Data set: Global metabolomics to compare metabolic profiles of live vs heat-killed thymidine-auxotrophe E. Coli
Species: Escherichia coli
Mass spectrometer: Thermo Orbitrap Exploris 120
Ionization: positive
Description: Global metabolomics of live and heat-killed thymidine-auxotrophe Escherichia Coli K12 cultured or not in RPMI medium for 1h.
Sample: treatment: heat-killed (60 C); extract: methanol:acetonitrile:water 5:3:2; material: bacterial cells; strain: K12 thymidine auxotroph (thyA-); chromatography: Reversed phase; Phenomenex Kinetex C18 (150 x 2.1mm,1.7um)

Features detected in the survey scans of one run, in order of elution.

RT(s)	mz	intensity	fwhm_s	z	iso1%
131	227.200	5.3e4	5	-	-
131	80.948	5.0e4	2	-	-
131	158.096	4.1e4	5	-	-
131	307.188	2.3e5	2	-	-
131	172.956	6.4e4	5	-	-
131	321.240	6.2e4	8	-	-
131	405.146	5.7e4	1	-	-
131	78.392	5.6e4	11	-	-
131	207.174	4.5e4	5	-	-
131	304.894	4.2e4	2	-	-
131	173.078	3.6e4	2	-	-
131	90.009	3.5e4	2	-	-
132	440.277	5.5e5	2	1	21
132	226.951	4.0e5	3	-	-
132	372.347	2.2e5	4	1	25
132	657.325	2.0e5	4	1	37
132	676.491	2.0e5	9	1	41
132	748.487	1.9e5	2	1	50
132	78.281	1.5e5	12	-	-
132	294.939	1.2e5	2	-	-
132	710.606	1.1e5	9	-	-
132	744.555	1.1e5	15	-	-
132	712.612	8.5e4	9	-	-
132	422.173	5.7e4	2	-	-
132	733.558	5.5e4	11	-	-
132	723.626	3.8e4	4	-	-
132	369.170	9.4e5	2	1	26
132	726.505	6.2e5	4	1	43
132	437.207	4.3e5	2	1	26
132	412.212	1.6e5	2	-	-
132	706.503	1.5e5	9	1	49
132	216.923	1.5e5	2	-	-
132	718.539	1.1e5	12	-	-
132	462.259	1.1e5	2	-	-
132	708.599	9.6e4	9	-	-
132	250.115	9.1e4	2	-	-
132	281.248	8.8e4	11	-	-
132	162.907	7.7e4	2	-	-
132	174.957	7.2e4	4	-	-
132	284.910	7.1e4	2	-	-
132	362.926	7.0e4	2	-	-
132	407.126	7.0e4	2	-	-
132	662.461	5.9e4	3	-	-
132	105.070	5.6e4	2	-	-
132	533.285	5.5e4	4	-	-
132	306.895	5.4e4	3	-	-
132	231.232	5.1e4	1	-	-
132	352.898	3.8e4	1	-	-
132	221.117	2.5e5	2	-	-
132	110.522	1.7e5	4	-	-
132	660.485	7.9e4	4	-	-
132	299.258	6.1e4	4	-	-
132	442.259	5.3e4	1	-	-
132	245.107	4.9e4	1	-	-
132	732.518	4.6e4	6	-	-
133	312.113	6.2e5	2	1	21
133	193.122	2.0e5	2	-	-
133	244.227	1.1e5	1	-	-
133	449.193	1.1e5	3	-	-
133	146.980	5.6e5	9	-	-
133	659.482	2.1e5	4	2	78
133	494.288	2.0e5	2	1	21
133	112.520	1.5e5	3	-	-
133	262.608	1.5e5	4	2	38
133	917.563	1.4e5	1	1	46
133	433.162	1.3e5	3	-	-
133	201.185	1.3e5	2	-	-
133	566.218	8.8e4	5	-	-
133	149.060	7.0e4	3	-	-
133	425.356	6.2e4	8	-	-
133	456.238	5.8e4	4	-	-
133	279.159	5.4e4	2	-	-
133	516.269	4.8e4	3	-	-
133	269.211	3.8e4	4	-	-
133	260.610	5.5e5	5	2	22
133	953.561	3.7e5	4	1	56
133	112.087	3.5e5	1	-	-
133	282.123	2.5e5	4	-	-
133	281.123	1.9e5	5	-	-
133	116.574	1.9e5	4	-	-
133	428.207	1.0e5	3	-	-
133	614.439	1.0e5	9	-	-
133	382.333	9.2e4	10	-	-
133	504.249	8.6e4	5	-	-
133	103.509	8.2e4	1	-	-
133	260.111	6.1e4	4	-	-
133	182.009	5.7e4	2	-	-
133	199.169	5.6e4	4	-	-
133	741.647	4.5e4	6	-	-
133	657.268	4.4e4	1	-	-
133	261.610	3.7e5	4	2	25
133	103.087	2.3e5	6	-	-
133	493.253	1.4e5	2	2	61
133	491.204	1.2e5	2	-	-
133	514.281	1.0e5	2	-	-
133	520.212	9.8e4	5	-	-
133	283.121	7.6e4	4	-	-
133	169.108	7.1e4	11	-	-
133	234.068	6.9e4	2	-	-
133	85.084	6.0e4	3	-	-
